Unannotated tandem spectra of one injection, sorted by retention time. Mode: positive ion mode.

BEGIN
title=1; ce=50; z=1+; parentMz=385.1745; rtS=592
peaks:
65.462: 362
69.982: 414
71.767: 377
239.107: 999
END

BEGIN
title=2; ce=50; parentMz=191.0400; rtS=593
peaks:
48.936: 313
80.030: 370
171.076: 390
191.040: 999
END

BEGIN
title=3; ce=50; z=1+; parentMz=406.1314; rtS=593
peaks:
58.960: 459
138.053: 504
160.108: 473
406.130: 999
END

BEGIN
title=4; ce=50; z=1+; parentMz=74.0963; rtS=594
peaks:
46.065: 104
74.096: 999
END

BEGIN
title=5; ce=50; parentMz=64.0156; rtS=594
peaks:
47.541: 999
END

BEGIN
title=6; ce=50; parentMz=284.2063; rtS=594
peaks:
63.978: 363
98.078: 318
100.867: 361
100.875: 332
239.107: 999
240.110: 612
END

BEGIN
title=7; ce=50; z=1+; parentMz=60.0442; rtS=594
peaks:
40.208: 12
41.302: 12
41.784: 14
42.034: 28
42.112: 15
42.157: 11
43.018: 336
54.775: 11
60.044: 999
END

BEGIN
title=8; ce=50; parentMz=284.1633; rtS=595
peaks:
56.936: 419
60.108: 352
61.585: 396
95.646: 363
175.931: 426
239.106: 999
END

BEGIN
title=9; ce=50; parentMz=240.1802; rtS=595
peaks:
70.065: 460
71.069: 331
88.076: 308
89.079: 307
99.092: 287
131.118: 374
132.121: 999
152.037: 327
END

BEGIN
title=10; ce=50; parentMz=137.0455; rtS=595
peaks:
44.015: 76
47.112: 78
54.579: 82
70.647: 76
91.164: 84
92.288: 85
137.046: 999
END

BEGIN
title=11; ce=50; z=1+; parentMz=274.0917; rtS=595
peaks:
65.885: 924
70.508: 916
73.519: 892
93.336: 907
106.335: 865
110.881: 999
121.368: 964
136.812: 958
206.442: 938
246.695: 904
END

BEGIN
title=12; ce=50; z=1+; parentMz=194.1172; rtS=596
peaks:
58.065: 352
60.092: 107
107.049: 353
135.044: 999
194.117: 602
END

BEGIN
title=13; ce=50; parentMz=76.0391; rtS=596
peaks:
58.610: 337
73.192: 297
76.039: 999
END

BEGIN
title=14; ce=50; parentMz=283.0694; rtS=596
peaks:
89.060: 147
131.118: 155
239.106: 999
283.071: 302
END

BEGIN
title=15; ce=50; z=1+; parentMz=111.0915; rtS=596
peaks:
70.065: 177
111.092: 999
END

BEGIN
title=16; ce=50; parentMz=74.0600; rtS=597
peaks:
46.065: 999
74.060: 79
END

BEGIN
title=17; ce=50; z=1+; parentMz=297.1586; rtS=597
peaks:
50.145: 352
50.277: 403
57.288: 420
59.060: 999
77.485: 415
86.988: 322
144.530: 404
271.805: 414
END

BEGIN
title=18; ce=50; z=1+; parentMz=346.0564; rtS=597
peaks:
128.987: 999
155.998: 190
205.231: 197
256.062: 313
END

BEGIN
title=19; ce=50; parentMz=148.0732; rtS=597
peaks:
84.044: 366
85.048: 999
102.074: 52
130.050: 53
131.053: 572
END

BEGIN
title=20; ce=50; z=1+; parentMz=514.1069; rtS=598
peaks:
127.845: 513
168.944: 758
195.991: 889
196.975: 906
222.979: 496
240.988: 675
281.007: 999
282.016: 562
324.049: 901
369.045: 767
END

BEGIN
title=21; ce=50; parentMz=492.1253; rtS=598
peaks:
63.064: 572
128.987: 999
155.998: 768
196.856: 560
256.061: 571
359.028: 545
END

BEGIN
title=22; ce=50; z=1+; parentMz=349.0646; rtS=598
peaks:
65.000: 104
96.909: 95
116.000: 162
116.985: 111
150.182: 106
159.006: 999
166.032: 89
267.963: 91
END

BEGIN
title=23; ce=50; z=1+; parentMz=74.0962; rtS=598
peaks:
46.065: 116
74.096: 999
END

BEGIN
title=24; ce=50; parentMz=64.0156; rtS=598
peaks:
40.212: 945
45.542: 921
46.641: 954
47.465: 892
47.558: 999
51.882: 893
54.363: 985
55.335: 912
57.214: 909
61.537: 938
END

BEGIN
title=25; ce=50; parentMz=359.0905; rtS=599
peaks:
78.958: 155
95.019: 162
112.906: 169
116.021: 212
191.039: 999
193.115: 173
END

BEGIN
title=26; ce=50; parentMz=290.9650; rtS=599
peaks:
52.470: 821
52.757: 865
73.814: 923
75.840: 961
87.397: 999
109.885: 889
END

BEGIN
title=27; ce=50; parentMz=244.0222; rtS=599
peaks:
55.925: 412
67.421: 414
95.300: 398
116.001: 490
119.574: 465
159.007: 999
226.418: 541
END

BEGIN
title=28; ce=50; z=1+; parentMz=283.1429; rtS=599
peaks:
93.286: 305
93.701: 243
101.984: 367
133.846: 296
239.106: 999
END

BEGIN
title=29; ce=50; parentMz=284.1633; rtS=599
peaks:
55.757: 455
60.531: 490
66.694: 478
239.105: 999
240.110: 534
END

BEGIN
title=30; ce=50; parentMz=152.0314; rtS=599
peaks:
62.961: 956
95.013: 839
144.105: 999
END

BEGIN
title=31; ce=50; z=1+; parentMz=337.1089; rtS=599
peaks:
51.254: 695
58.104: 741
63.971: 719
94.124: 999
97.951: 749
END

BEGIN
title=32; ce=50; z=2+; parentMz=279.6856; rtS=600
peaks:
63.384: 478
72.009: 424
150.183: 390
157.103: 481
201.341: 427
279.688: 999
283.598: 422
310.238: 550
314.554: 519
462.773: 487
END

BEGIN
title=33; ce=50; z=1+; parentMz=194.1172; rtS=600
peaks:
49.067: 108
58.065: 269
107.050: 299
135.044: 999
194.118: 654
END

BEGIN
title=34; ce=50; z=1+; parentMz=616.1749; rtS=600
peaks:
156.899: 175
366.006: 172
409.500: 173
497.144: 622
498.153: 987
557.163: 981
616.182: 999
END

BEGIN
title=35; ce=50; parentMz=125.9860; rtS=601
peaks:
42.628: 305
44.501: 323
53.431: 282
68.703: 281
72.824: 266
73.012: 283
108.044: 999
118.522: 280
END

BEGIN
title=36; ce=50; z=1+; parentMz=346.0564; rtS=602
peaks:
128.003: 296
128.987: 999
146.013: 195
155.998: 489
157.006: 199
170.014: 159
197.024: 312
215.035: 252
256.063: 220
259.027: 150
END

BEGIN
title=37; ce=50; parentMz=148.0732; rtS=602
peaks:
84.044: 391
85.048: 999
102.074: 36
130.050: 31
131.053: 524
END

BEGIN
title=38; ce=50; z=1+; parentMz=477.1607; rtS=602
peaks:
51.955: 924
73.089: 783
279.833: 999
320.702: 862
END

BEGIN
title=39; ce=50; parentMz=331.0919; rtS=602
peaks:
50.948: 354
78.006: 311
81.112: 343
124.007: 653
141.939: 392
142.018: 999
185.025: 334
203.034: 595
END

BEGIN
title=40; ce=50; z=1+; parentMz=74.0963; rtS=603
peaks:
46.065: 120
74.096: 999
END

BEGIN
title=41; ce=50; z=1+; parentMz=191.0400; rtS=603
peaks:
62.982: 108
140.833: 85
173.030: 140
191.040: 999
END

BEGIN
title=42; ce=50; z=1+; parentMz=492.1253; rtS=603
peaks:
68.228: 479
108.796: 427
128.987: 999
259.024: 578
END

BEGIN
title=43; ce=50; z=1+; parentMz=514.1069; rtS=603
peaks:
168.944: 509
179.972: 465
195.991: 843
196.974: 546
197.983: 612
240.988: 694
281.006: 731
282.016: 470
324.050: 999
369.049: 919
END

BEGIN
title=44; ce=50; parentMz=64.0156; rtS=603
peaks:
50.026: 999
50.930: 842
END

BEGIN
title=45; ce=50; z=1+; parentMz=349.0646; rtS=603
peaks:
116.000: 283
159.007: 999
200.031: 173
309.995: 140
END

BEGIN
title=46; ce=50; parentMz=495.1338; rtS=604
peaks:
55.040: 704
159.007: 999
318.792: 684
477.994: 738
END

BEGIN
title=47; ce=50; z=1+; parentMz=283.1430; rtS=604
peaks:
89.059: 320
239.106: 999
270.075: 327
END

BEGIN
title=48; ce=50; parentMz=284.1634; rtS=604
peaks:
64.707: 754
68.270: 813
82.663: 876
122.498: 999
169.483: 957
173.041: 842
204.593: 868
END

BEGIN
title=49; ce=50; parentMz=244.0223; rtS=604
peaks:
76.033: 555
78.898: 501
159.006: 999
196.940: 410
END

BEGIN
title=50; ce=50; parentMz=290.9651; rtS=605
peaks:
53.702: 763
59.716: 867
63.564: 756
66.331: 823
90.545: 785
94.152: 823
102.393: 999
186.931: 847
209.226: 734
273.827: 802
END

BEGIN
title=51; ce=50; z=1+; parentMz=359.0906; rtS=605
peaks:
74.469: 211
81.452: 182
87.843: 183
94.720: 183
99.949: 185
100.466: 192
191.041: 999
336.655: 230
END

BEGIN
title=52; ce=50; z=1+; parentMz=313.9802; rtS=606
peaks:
61.464: 884
112.934: 846
199.751: 849
210.065: 999
END

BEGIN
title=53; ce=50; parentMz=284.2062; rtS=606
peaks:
59.702: 904
60.582: 857
65.417: 831
71.907: 939
97.642: 999
98.589: 977
116.184: 946
146.302: 920
154.086: 832
192.235: 844
END

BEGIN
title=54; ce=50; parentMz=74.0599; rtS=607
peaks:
46.065: 999
74.060: 79
END

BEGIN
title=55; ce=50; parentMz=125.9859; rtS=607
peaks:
42.713: 289
70.765: 249
70.771: 275
108.045: 999
END

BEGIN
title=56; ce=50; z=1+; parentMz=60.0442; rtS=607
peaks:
42.034: 17
43.018: 361
46.968: 13
47.444: 12
60.044: 999
END

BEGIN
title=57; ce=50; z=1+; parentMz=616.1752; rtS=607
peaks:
93.097: 200
138.064: 204
497.141: 274
498.150: 999
515.706: 239
557.162: 970
616.176: 774
END

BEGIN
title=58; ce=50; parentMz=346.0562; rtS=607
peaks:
51.838: 922
142.726: 999
163.541: 961
174.623: 905
END

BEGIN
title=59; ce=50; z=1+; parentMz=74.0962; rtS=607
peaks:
46.065: 110
74.096: 999
END

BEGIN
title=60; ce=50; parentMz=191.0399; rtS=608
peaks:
45.748: 352
50.279: 358
56.409: 337
72.106: 340
72.701: 365
81.933: 339
93.675: 388
191.040: 999
END

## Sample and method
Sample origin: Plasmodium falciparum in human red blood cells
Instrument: Thermo Orbitrap Exploris 240
Treatment: vehicle (DMSO)
Strain: PfD7-GFP
Time: 8 h
Material: red blood cells
Health: infected
Run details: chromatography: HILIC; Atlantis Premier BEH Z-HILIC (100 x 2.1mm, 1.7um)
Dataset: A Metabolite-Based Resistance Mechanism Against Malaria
